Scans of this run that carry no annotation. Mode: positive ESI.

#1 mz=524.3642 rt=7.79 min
idx,Product m/z,Intensity
1,93.0692,1079
2,97.0780,913
3,107.0866,1037
4,109.1000,871
5,123.1151,913
6,127.1471,913
7,144.0870,1162
8,149.1366,1120
9,175.1405,1079
10,177.1165,1037
11,211.1469,996
12,226.2245,913
13,257.2484,913
14,258.2495,913
15,283.1762,1577
16,286.2778,954
17,479.3966,2034
18,506.3761,913
19,507.4255,1369
20,521.3395,3111
21,522.3541,2365
22,524.3636,10000

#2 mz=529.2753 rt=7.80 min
idx,Product m/z,Intensity
1,123.0423,203
2,137.1327,155
3,142.9378,237
4,144.0130,142
5,188.1052,230
6,199.1285,176
7,215.1350,149
8,254.1475,149
9,295.1550,182
10,321.1992,182
11,331.2248,176
12,362.2712,155
13,371.2497,155
14,431.2732,162
15,450.4084,210
16,485.2535,162
17,495.3812,162
18,515.4338,149
19,526.3730,203
20,527.2787,155
21,527.4713,149
22,529.2767,10000

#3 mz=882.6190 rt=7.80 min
idx,Product m/z,Intensity
1,135.1169,485
2,173.1513,869
3,195.1034,525
4,405.3026,606
5,484.0958,485
6,485.2486,3878
7,486.2512,2122
8,487.2583,1010
9,495.3680,546
10,511.2824,444
11,513.3502,606
12,529.2695,1556
13,530.2802,485
14,567.2253,444
15,604.4603,626
16,716.4222,444
17,861.6213,444
18,878.5394,485
19,878.6672,2626
20,879.6719,1758
21,880.6613,849
22,882.6177,10000

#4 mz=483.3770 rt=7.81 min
idx,Product m/z,Intensity
1,125.0951,580
2,142.9382,2827
3,195.1173,960
4,227.1246,417
5,239.1524,435
6,257.0049,471
7,276.0979,417
8,291.2457,453
9,361.2675,887
10,381.2846,1033
11,383.3092,2283
12,384.3156,1123
13,405.3507,616
14,435.3698,797
15,436.3666,489
16,464.2762,562
17,480.3663,2517
18,481.3627,10000
19,483.3727,7554

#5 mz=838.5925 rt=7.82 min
idx,Product m/z,Intensity
1,142.9379,375
2,163.0263,250
3,287.1781,239
4,290.0999,239
5,318.2343,250
6,327.1809,239
7,373.2478,343
8,405.2996,323
9,479.2303,260
10,485.2490,5285
11,486.2562,1155
12,497.2149,250
13,529.2749,270
14,557.3720,250
15,793.8806,250
16,817.6077,250
17,834.6382,1800
18,835.6428,801
19,836.0219,333
20,836.6270,395
21,837.0019,281
22,838.5922,10000

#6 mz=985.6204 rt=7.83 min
idx,Product m/z,Intensity
1,485.2504,10000
2,486.2526,2327
3,487.2502,1335
4,529.2755,418
5,529.3514,430

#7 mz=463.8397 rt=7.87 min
idx,Product m/z,Intensity
1,115.1112,1963
2,173.1526,3257
3,185.1361,658
4,214.1529,1624
5,231.1933,658
6,243.1770,617
7,272.1962,853
8,272.6981,534
9,289.2354,473
10,291.2422,432
11,297.2812,483
12,301.2191,688
13,383.3113,10000
14,384.3163,3484
15,452.8491,935
16,453.3496,945
17,453.8521,678
18,455.3270,3525
19,455.8275,2333
20,456.3338,740
21,461.8633,617
22,463.8401,2795

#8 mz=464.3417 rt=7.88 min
idx,Product m/z,Intensity
1,115.1107,633
2,117.0907,796
3,123.1150,470
4,173.1510,1953
5,203.1578,470
6,214.1531,2115
7,227.1794,506
8,231.1944,615
9,243.1724,868
10,272.1997,488
11,340.2041,850
12,383.0484,470
13,383.3113,10000
14,384.3163,1465
15,385.3154,1393
16,447.2922,615
17,452.8469,759
18,453.3517,1483
19,455.3252,3398
20,455.8243,1519
21,456.3296,1049
22,464.3436,2820

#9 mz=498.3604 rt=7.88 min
idx,Product m/z,Intensity
1,106.0399,493
2,129.0552,605
3,131.0072,538
4,145.1028,561
5,205.0381,538
6,207.1388,538
7,209.1150,516
8,355.2567,1367
9,356.2674,516
10,380.2519,650
11,381.2727,10000
12,382.2743,1345
13,395.2891,605
14,413.2961,1121
15,417.2478,628
16,423.2861,1054
17,424.2866,740
18,439.3129,3296
19,440.3166,1726
20,451.3575,583
21,496.3518,673
22,498.3592,3408

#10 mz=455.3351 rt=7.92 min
idx,Product m/z,Intensity
1,121.0961,830
2,135.1239,1047
3,143.0031,903
4,173.1510,1444
5,179.1451,939
6,188.1305,1805
7,197.0857,830
8,205.0817,1083
9,217.1900,1011
10,297.2183,2888
11,313.2813,867
12,328.8157,975
13,340.2262,939
14,361.3354,4080
15,413.2635,1083
16,414.2317,903
17,439.3677,939
18,453.2476,1155
19,453.2967,4692
20,453.3346,1227
21,453.3904,1083
22,455.3337,10000

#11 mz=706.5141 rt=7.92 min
idx,Product m/z,Intensity
1,111.0398,1419
2,143.0983,1234
3,155.0651,1790
4,206.1471,1419
5,225.0568,1234
6,232.1357,1604
7,277.1727,1419
8,283.2552,2222
9,327.2025,1234
10,338.3475,1481
11,365.1377,3949
12,395.2852,1419
13,427.3227,1296
14,433.2119,1296
15,439.3538,1419
16,487.3339,1296
17,520.3721,1419
18,526.3405,1234
19,692.0631,1296
20,703.4899,1913
21,704.4948,1358
22,706.5124,10000

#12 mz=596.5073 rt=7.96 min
idx,Product m/z,Intensity
1,101.0579,602
2,133.0838,844
3,141.1155,795
4,155.1768,795
5,166.0843,602
6,177.1106,795
7,186.1200,626
8,195.1190,626
9,205.1408,602
10,221.1341,771
11,265.1646,867
12,313.3062,1638
13,371.2242,771
14,401.3525,602
15,427.3357,674
16,515.3932,2844
17,516.3903,723
18,541.2352,1205
19,543.2267,867
20,551.4515,3013
21,552.4529,771
22,596.5067,10000

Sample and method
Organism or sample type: Homo sapiens
MS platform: maXis
Material: skin swab
Study: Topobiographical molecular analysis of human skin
